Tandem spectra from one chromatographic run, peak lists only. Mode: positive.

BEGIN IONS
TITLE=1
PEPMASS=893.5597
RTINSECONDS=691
539.2396 999
540.2438 367
541.2455 73
615.2570 216
616.2615 93
893.5596 305
END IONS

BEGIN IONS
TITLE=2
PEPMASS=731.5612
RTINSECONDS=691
349.1892 852
350.1929 207
428.3708 37
728.6022 34
729.6075 91
731.5613 999
END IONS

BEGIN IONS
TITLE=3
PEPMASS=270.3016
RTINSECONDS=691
83.0502 19
100.0801 29
102.0943 19
123.0943 17
184.1848 27
186.2003 387
187.2015 26
189.0943 21
204.0417 62
226.2365 117
227.2400 23
270.3014 999
END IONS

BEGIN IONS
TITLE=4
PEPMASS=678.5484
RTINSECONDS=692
136.0470 18
358.2998 157
359.3038 39
360.3123 19
422.3008 379
423.3039 114
424.3030 27
614.5487 298
615.5524 133
616.5565 26
678.5483 999
END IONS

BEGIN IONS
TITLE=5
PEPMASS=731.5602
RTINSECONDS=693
349.1890 999
350.1918 182
728.5959 58
729.6024 79
731.5593 901
END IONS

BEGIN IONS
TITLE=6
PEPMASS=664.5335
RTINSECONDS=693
121.0734 21
123.0360 24
136.0464 37
209.0605 21
293.1214 19
311.2831 50
344.2825 204
345.2862 21
346.2928 19
393.2617 23
408.2858 382
409.2866 71
410.2913 18
600.5327 383
601.5377 140
602.5287 40
661.4764 24
661.5350 36
662.3712 28
662.5430 28
662.6245 18
664.5324 999
END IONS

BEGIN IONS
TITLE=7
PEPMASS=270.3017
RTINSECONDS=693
69.0321 20
102.0960 87
170.1692 25
184.1846 35
186.2004 306
187.2064 67
226.2041 20
226.2365 70
227.2374 31
230.1153 30
254.2339 52
270.3023 999
END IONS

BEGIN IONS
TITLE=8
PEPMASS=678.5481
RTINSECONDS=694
136.0473 21
150.0646 18
358.2992 143
359.3033 40
360.3133 27
422.3011 351
423.3029 100
424.3014 24
614.5477 314
615.5531 127
616.5549 28
678.5477 999
END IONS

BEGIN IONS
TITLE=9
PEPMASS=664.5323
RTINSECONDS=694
123.0390 22
209.0595 23
237.0968 25
311.2843 24
323.1344 20
344.2812 115
345.2869 22
346.2988 47
408.2847 289
409.2894 72
410.2954 22
495.2652 25
597.4874 20
598.4857 25
600.5336 365
601.5374 176
602.5439 31
661.4756 21
661.5430 39
662.4633 34
662.5255 70
664.5330 999
END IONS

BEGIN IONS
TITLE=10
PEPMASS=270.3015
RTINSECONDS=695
83.0541 26
102.0982 42
114.0636 18
128.1154 18
156.1510 19
184.1847 20
186.2006 284
187.2032 42
204.0410 31
226.2365 143
227.2407 45
268.2502 31
270.3018 999
END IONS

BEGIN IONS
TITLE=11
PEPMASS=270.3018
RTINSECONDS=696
85.0694 73
97.0672 23
102.0950 47
119.0554 21
120.0578 26
184.1841 51
186.2011 440
187.2018 51
204.0392 40
213.0984 25
226.2355 140
227.2358 33
255.2389 23
270.3022 999
END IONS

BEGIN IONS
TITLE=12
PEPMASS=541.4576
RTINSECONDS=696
90.9426 39
97.0339 45
165.0286 53
181.0604 51
193.0619 42
209.0609 68
223.0766 42
235.1111 54
237.0943 82
240.1125 45
256.2510 45
282.2708 50
295.1022 46
295.1331 42
311.2848 51
312.2884 51
407.1947 55
538.6086 49
539.2504 70
539.2839 101
539.3238 66
541.4564 999
END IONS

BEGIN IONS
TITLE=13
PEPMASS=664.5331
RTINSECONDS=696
223.0756 32
279.1464 32
309.1165 31
311.2841 39
323.1336 44
344.2856 109
345.2829 36
363.1789 37
406.2663 49
408.2839 455
409.2890 112
598.5071 44
600.5322 486
601.5381 222
602.5351 46
603.4573 46
661.3909 32
661.4753 66
661.5364 132
662.5213 93
662.6161 42
664.5316 999
END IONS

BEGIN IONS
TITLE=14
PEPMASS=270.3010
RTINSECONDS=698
83.0491 24
97.0679 30
100.0820 44
184.1856 18
186.2008 260
187.2036 19
204.0406 28
226.2355 131
230.1227 27
254.1218 17
254.2350 24
270.3012 999
END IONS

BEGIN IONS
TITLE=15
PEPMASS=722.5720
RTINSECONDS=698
104.0762 35
132.0741 14
152.0433 22
237.0921 13
307.2520 13
349.1877 19
374.2967 97
375.2961 27
393.1886 12
438.2973 255
439.2987 54
440.3038 14
464.3023 13
658.5772 174
659.5749 81
660.5873 15
685.4352 141
686.4476 28
719.5547 81
720.5525 47
720.6641 13
722.5743 999
END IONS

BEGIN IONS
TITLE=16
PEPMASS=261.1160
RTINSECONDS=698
91.0209 70
119.0566 57
128.0371 67
146.0487 60
215.0572 52
261.1163 999
END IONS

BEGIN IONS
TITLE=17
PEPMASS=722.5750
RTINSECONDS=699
104.0767 15
181.0627 13
237.0901 10
307.2536 25
323.1352 10
374.2959 112
375.2971 25
376.3050 15
438.2952 247
439.3007 68
440.2990 14
463.3470 18
642.5844 10
658.5746 217
659.5749 78
660.5842 20
685.4384 91
686.4344 12
719.5518 42
720.5505 23
722.5736 999
END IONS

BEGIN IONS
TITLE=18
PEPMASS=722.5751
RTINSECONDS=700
104.0764 25
152.0429 18
349.1908 16
374.2948 133
375.3003 33
376.3123 22
438.2976 333
439.2992 85
440.3009 27
463.3500 15
642.5802 14
658.5753 215
659.5782 108
660.5875 27
685.4362 75
686.4430 15
719.4416 14
719.5568 33
720.5695 23
722.5743 999
END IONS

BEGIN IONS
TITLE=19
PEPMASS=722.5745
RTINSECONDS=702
104.0764 17
152.0428 14
307.2456 18
374.2944 105
375.2998 28
376.3123 19
438.2964 306
439.2984 84
440.2958 39
590.5479 15
658.5740 240
659.5822 126
660.5840 29
685.4351 69
686.4414 21
719.5671 22
720.5668 17
722.5746 999
END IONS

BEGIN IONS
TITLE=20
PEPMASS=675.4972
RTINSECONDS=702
293.1238 999
294.1252 151
422.2998 71
614.5453 98
675.4974 862
END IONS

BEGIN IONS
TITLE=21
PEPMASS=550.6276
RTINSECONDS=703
123.0158 12
124.0588 12
177.0658 13
195.0813 9
235.0801 9
251.0803 10
275.0797 10
275.1504 10
293.1229 21
296.3161 41
297.3184 10
298.3354 33
307.1400 15
309.1237 11
321.1612 10
335.1735 14
356.3763 10
379.1585 11
534.6013 13
547.2908 9
548.6232 12
550.6263 999
END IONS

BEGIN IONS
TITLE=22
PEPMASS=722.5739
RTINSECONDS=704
104.0753 48
237.0943 13
295.1378 17
307.2474 21
349.1929 12
365.1486 13
374.2951 135
375.2985 25
376.3107 24
438.2961 292
439.2979 76
440.3016 15
587.5394 16
658.5779 237
659.5774 119
660.5887 24
685.4393 88
686.4436 39
719.5015 14
719.5630 43
720.5627 30
722.5708 999
END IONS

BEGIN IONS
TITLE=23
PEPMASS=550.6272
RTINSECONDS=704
123.0136 13
137.0278 11
147.0911 11
153.0281 10
181.0636 22
223.0807 11
226.9328 10
237.0916 9
249.0926 17
251.1066 9
265.0892 17
279.1071 13
296.3206 49
297.3250 11
298.3349 25
323.1372 10
477.2054 9
489.2359 11
534.5906 10
547.3564 11
548.3102 12
550.6269 999
END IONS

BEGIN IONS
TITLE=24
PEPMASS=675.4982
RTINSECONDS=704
123.0524 69
175.1257 41
227.1599 46
263.1510 43
293.1248 999
294.1260 143
351.1697 48
361.2278 43
422.3018 179
423.3027 76
592.4719 57
614.5509 191
615.5550 73
672.5427 58
672.5837 79
673.3729 49
673.4982 83
675.4962 766
END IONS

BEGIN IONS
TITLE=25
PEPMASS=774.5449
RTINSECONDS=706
120.9378 282
145.9706 166
147.0938 59
163.9856 602
184.0531 119
223.0782 63
265.1265 61
307.2856 138
308.2958 107
445.2601 80
463.2177 282
611.5374 139
633.5237 324
634.5198 158
731.5004 885
732.5052 584
733.5067 102
771.5097 58
771.6118 139
772.5781 683
772.6465 186
774.5434 999
END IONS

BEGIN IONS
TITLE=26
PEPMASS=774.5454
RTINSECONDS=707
104.0759 75
120.9376 141
137.0325 59
163.9858 608
184.0537 89
226.9357 49
307.2870 193
414.2647 70
445.2575 88
463.2167 260
464.2423 50
611.5381 128
633.5233 351
634.5311 214
709.5643 50
731.5014 999
732.5008 497
733.4940 86
771.5972 128
772.4738 56
772.5751 622
774.5485 756
END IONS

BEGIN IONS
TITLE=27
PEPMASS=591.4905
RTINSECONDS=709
123.0143 21
158.9418 19
181.0649 18
195.0777 17
237.0970 26
249.0912 22
293.1214 19
307.1412 28
307.1931 50
308.1974 18
310.3009 36
320.2313 46
323.1355 22
335.2459 336
336.2521 100
363.1673 17
588.5480 147
589.2566 18
589.3982 50
589.4266 62
589.5416 60
591.4929 999
END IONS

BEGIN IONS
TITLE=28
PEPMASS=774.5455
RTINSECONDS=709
104.0765 79
120.9368 263
135.0928 73
137.0304 83
163.9860 454
176.9679 88
184.0494 120
307.2869 150
363.2091 71
463.2213 319
611.5370 127
633.5225 241
634.5236 179
651.5310 89
709.5626 103
731.5005 935
732.5028 383
733.5052 80
771.5110 58
771.6141 209
772.5769 730
774.5428 999
END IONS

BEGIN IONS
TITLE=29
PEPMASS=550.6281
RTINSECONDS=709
97.0370 11
193.0592 18
205.0641 10
223.0772 14
237.0876 12
249.0962 12
249.1306 18
251.1051 11
263.1101 12
279.1041 15
281.0881 11
295.1440 9
296.3188 70
297.3225 13
298.3376 26
331.1814 12
335.1681 15
365.1821 10
547.3430 16
547.4680 11
548.3488 17
550.6268 999
END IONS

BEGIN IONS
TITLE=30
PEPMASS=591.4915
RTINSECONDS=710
123.0122 38
123.0508 24
133.0745 25
179.0438 33
181.0645 22
197.0601 39
235.1137 48
237.0943 35
267.1098 26
295.1052 38
323.1381 23
329.1461 24
335.2445 542
336.2482 101
363.2848 35
588.4865 27
588.5477 144
589.2659 27
589.3500 26
589.4196 82
589.5475 51
591.4917 999
END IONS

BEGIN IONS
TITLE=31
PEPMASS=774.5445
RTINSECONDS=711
104.0770 71
120.9380 240
132.0732 134
145.9738 105
147.0925 72
163.9844 713
184.0515 113
307.2906 136
363.2023 114
414.2695 71
445.2620 76
463.2161 240
481.2238 69
611.5361 187
633.5181 392
634.5173 171
731.5033 999
732.5077 373
733.5156 124
771.6165 246
772.5756 774
774.5445 849
END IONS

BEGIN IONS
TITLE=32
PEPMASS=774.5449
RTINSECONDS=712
95.0535 59
104.0763 54
120.9377 226
123.0127 58
135.0911 78
163.9860 513
184.0508 133
307.2920 165
311.1348 51
363.2016 57
445.2758 59
463.2153 277
611.5401 126
612.5401 60
633.5202 333
634.5272 125
731.5029 999
732.5057 406
733.5209 75
771.6178 235
772.5753 615
774.5439 861
END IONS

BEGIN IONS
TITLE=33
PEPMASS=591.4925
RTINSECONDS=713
123.0143 42
124.9948 37
165.0292 29
175.0105 27
193.0629 36
209.0585 32
221.0949 34
235.1165 33
237.0957 44
249.1347 38
310.3067 28
335.2451 577
336.2503 132
349.1567 36
377.1793 30
588.2878 27
588.4868 29
588.5494 274
589.4330 97
589.4942 33
589.5586 93
591.4932 999
END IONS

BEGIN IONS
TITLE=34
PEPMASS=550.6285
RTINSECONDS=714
90.9440 11
179.0497 18
193.0634 12
195.0831 22
223.0761 17
233.0942 12
237.0915 13
253.1227 10
255.1066 12
268.2928 12
291.1424 14
296.3230 49
298.3348 23
300.3170 11
319.1845 14
356.3804 12
409.2603 12
419.1653 10
449.2746 11
534.5975 11
547.3838 23
550.6265 999
END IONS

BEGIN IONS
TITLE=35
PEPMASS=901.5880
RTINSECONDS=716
531.2366 63
559.2311 83
561.2449 41
563.2657 196
564.2632 71
590.2513 48
591.2596 999
592.2634 388
593.2626 51
607.2550 62
622.2786 172
623.2866 625
624.2898 298
625.2920 69
869.5592 163
870.5621 138
901.5871 554
END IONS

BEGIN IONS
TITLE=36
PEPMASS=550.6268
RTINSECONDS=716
166.1109 11
179.0450 16
207.0808 11
209.0576 24
223.0472 14
237.0934 15
251.0729 17
291.1385 11
293.1250 11
295.1407 10
296.3168 44
298.3303 16
299.3371 13
312.2829 10
323.1341 17
347.1719 12
349.1471 11
534.5927 10
547.2244 10
547.4706 10
548.2616 14
550.6285 999
END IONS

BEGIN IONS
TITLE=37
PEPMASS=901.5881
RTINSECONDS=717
531.2389 96
532.2399 56
559.2288 87
563.2657 158
564.2679 67
591.2604 999
592.2624 364
593.2654 73
622.2784 180
623.2874 557
624.2922 215
625.2971 45
869.5683 118
870.5623 121
901.5895 503
END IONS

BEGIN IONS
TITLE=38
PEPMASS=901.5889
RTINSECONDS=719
531.2367 118
559.2307 92
560.2415 57
563.2646 176
564.2693 80
591.2589 999
592.2628 364
593.2693 82
622.2796 194
623.2867 599
624.2892 215
625.2880 47
869.5593 172
870.5692 127
901.5891 586
END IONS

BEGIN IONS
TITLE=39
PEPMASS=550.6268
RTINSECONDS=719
179.0850 10
181.0609 12
193.0594 11
221.0973 20
225.0916 10
235.1132 17
293.1581 15
296.3195 78
298.3322 28
333.1974 13
347.1761 11
350.1601 12
351.1682 11
365.1548 13
365.1801 16
379.1850 11
481.2267 10
491.2985 13
534.5889 12
547.3341 10
548.4709 15
550.6275 999
END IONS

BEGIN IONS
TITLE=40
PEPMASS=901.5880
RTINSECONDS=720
531.2373 128
559.2309 61
563.2646 164
564.2701 47
590.2527 44
591.2594 999
592.2642 370
593.2631 74
622.2803 125
623.2861 512
624.2915 187
625.2915 45
869.5597 156
870.5648 95
901.5892 433
END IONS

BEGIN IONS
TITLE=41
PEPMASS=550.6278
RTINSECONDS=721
123.0151 11
137.0312 11
165.0657 11
193.0661 17
209.0592 21
219.0802 11
235.0775 14
237.0946 14
293.1242 8
296.3191 78
297.3210 25
298.3348 42
299.3409 14
319.1452 13
323.1398 13
335.1683 10
365.1528 10
547.2817 11
547.4110 11
548.3384 11
548.4808 11
550.6262 999
END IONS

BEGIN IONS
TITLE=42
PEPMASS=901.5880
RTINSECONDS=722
531.2385 90
532.2438 82
559.2339 95
560.2363 47
563.2642 220
564.2665 69
591.2591 999
592.2618 410
593.2638 69
622.2772 148
623.2880 519
624.2874 170
625.2845 56
869.5598 167
870.5618 117
901.5858 464
END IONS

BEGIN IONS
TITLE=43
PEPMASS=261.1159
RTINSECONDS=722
164.0454 29
259.1009 28
261.1162 999
END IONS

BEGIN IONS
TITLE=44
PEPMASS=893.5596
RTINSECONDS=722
539.2407 999
540.2429 354
541.2456 72
583.2377 41
613.2616 46
615.2574 466
616.2641 156
893.5582 582
END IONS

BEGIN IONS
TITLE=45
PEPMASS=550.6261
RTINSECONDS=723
167.0487 9
177.0676 10
179.0483 11
181.0596 8
193.0698 9
209.0602 10
221.0990 13
237.0963 14
249.0942 12
251.1119 12
261.0882 10
277.1273 9
296.3199 42
297.3260 15
298.3334 44
491.2958 12
547.3406 9
547.3852 13
547.4605 9
548.3293 9
548.5244 12
550.6274 999
END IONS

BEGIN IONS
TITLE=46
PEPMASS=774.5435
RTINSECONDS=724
104.0770 58
120.9370 235
145.9719 116
163.9853 676
184.0514 89
203.1590 48
307.2878 249
308.2909 72
463.2188 223
464.2205 76
611.5388 99
612.5424 100
633.5246 448
634.5209 156
635.5314 53
651.5287 57
731.4997 999
732.5035 580
733.5095 128
771.6294 87
772.5720 284
774.5457 885
END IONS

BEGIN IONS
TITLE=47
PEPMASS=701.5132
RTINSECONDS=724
293.1236 864
294.1259 104
317.1628 36
699.5343 51
701.5124 999
END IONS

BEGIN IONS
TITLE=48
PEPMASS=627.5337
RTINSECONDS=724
84.9935 29
99.0144 17
181.0645 43
209.0566 22
226.9367 23
237.0915 41
267.1075 24
295.1306 16
297.1936 15
309.1202 14
311.2101 17
321.3171 26
329.1494 19
339.1333 18
355.0614 17
375.2570 18
624.0254 29
624.3380 15
624.5140 22
625.3019 49
625.5237 16
627.5327 999
END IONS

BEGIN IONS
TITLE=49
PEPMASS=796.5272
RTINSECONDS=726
167.9575 97
184.0520 144
185.0544 16
185.9703 47
194.9836 8
205.0659 9
226.0066 14
349.2067 17
427.2493 7
735.4754 15
735.5287 14
736.4863 8
736.5329 8
753.4867 23
754.4825 10
793.4969 15
793.6614 12
794.4990 9
794.6042 17
794.6573 10
794.7020 9
796.5260 999
END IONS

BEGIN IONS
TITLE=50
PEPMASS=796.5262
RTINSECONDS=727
104.0755 8
124.9093 11
124.9726 7
142.9203 10
167.9573 119
184.0519 128
185.0555 10
185.9703 44
194.9830 12
226.0053 13
349.2026 10
361.2628 7
735.4852 7
735.5364 10
736.5358 6
753.4866 33
754.4967 13
793.4998 6
793.6517 12
793.7147 6
794.6028 12
796.5256 999
END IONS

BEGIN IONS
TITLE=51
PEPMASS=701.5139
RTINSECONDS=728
95.0539 50
137.0321 42
293.1240 977
294.1255 187
317.1618 235
318.1646 45
336.3164 51
359.2873 42
698.6071 48
699.3245 41
699.5330 278
701.5142 999
END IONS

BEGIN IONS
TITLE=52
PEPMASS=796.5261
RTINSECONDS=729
124.9094 12
167.9580 111
184.0522 254
185.0545 18
185.9702 39
349.2006 17
361.2674 10
735.5247 14
753.4808 29
754.4855 21
793.6490 12
794.6135 20
794.6784 12
796.5257 999
END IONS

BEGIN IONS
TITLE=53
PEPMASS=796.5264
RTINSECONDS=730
167.9574 105
184.0521 506
185.0574 29
185.9696 49
361.2676 27
735.5340 23
753.4804 29
796.5260 999
END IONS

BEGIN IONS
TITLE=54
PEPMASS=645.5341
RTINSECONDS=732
83.0509 51
121.0730 50
126.0043 52
135.0900 45
256.2489 60
262.2385 346
263.2414 72
264.2542 811
265.2576 167
280.2501 371
281.2546 108
500.4805 507
501.4836 187
502.4950 989
503.4991 349
504.5007 81
518.4895 413
519.4935 174
520.5065 999
521.5101 380
522.5115 81
627.5276 58
END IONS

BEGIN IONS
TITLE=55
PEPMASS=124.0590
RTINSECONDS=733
79.0180 50
83.0268 282
106.0347 98
107.0284 90
122.0667 99
124.0588 999
END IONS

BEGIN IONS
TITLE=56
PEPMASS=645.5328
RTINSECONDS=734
121.0731 43
256.2490 49
262.2391 361
263.2422 94
264.2545 810
265.2570 151
280.2505 431
281.2536 88
500.4789 500
501.4845 205
502.4948 978
503.4982 383
504.5028 70
518.4898 601
519.4938 245
520.5055 999
521.5104 367
522.5124 99
END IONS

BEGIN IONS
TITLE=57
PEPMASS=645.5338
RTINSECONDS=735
256.2488 56
262.2386 416
263.2419 66
264.2543 690
265.2582 149
280.2505 386
281.2523 81
500.4791 506
501.4836 179
502.4950 899
503.4977 366
504.5018 67
518.4904 519
519.4946 184
520.5060 999
521.5098 318
522.5114 86
627.5224 52
END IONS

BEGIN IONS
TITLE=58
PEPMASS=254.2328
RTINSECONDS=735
83.0507 62
84.0533 44
92.9152 46
97.0680 66
109.0710 91
114.1013 43
115.9335 143
133.8310 44
133.9484 87
155.9563 69
169.8571 71
202.8512 82
210.1995 42
212.2177 999
213.2217 127
219.8604 73
228.8738 72
233.8797 45
254.2331 353
END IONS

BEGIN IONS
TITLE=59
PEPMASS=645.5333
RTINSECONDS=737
109.0720 52
121.0717 47
256.2471 81
262.2383 460
263.2437 132
264.2535 816
265.2583 144
280.2498 378
281.2551 117
500.4799 723
501.4827 268
502.4948 919
503.4995 374
504.5014 60
518.4904 665
519.4941 225
520.5056 999
521.5084 382
522.5153 79
627.5219 42
644.0070 72
END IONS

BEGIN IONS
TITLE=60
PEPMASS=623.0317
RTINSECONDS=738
289.9314 46
331.9441 97
351.9508 59
353.9462 51
393.9648 167
413.9706 95
415.9652 109
455.9830 137
457.9801 46
475.9910 154
477.9854 300
478.9881 38
540.0041 822
541.0090 86
558.0145 269
623.0310 999
END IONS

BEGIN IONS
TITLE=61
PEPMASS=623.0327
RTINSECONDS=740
289.9305 55
331.9440 76
333.9402 37
351.9503 50
393.9640 163
413.9720 114
415.9662 89
455.9817 120
457.9786 52
475.9896 141
477.9855 324
478.9772 37
540.0046 790
541.0066 98
558.0161 241
623.0319 999
END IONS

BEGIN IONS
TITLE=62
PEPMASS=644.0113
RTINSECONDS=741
121.0723 120
188.8986 106
214.9012 221
232.9113 235
250.9203 92
256.2498 86
262.2385 433
264.2553 852
265.2560 199
280.2489 371
318.8656 107
327.2213 176
500.4817 720
501.4859 240
502.4971 728
503.5003 316
518.4886 585
519.4952 248
520.5036 999
521.5070 353
522.5240 97
644.0106 583
END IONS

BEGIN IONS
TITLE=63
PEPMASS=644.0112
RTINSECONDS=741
214.8982 301
230.8719 84
232.9112 143
250.9230 342
262.2395 413
263.2444 81
264.2543 874
265.2571 107
280.2510 563
282.2702 90
325.2073 156
327.2191 226
362.8297 89
500.4810 716
501.4857 159
502.4934 999
503.5005 318
518.4897 648
519.4969 209
520.5034 977
521.5115 388
644.0122 792
END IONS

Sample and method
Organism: Sarcophyton glaucum
Mass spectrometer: maXis
Study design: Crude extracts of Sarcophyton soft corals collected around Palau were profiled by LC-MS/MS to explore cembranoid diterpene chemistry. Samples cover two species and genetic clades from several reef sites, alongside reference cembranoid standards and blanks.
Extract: dichloromethane-methanol (1:1)
Latitude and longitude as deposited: 7.27 N, 134.53 E
Method: C18 reverse phase, ESI positive, maXis
Material: soft coral crude extract
Setting: Short Drop-Off
Strain: S. glaucum clade F
Study: Sarcophyton coral samples from Palau
Tags: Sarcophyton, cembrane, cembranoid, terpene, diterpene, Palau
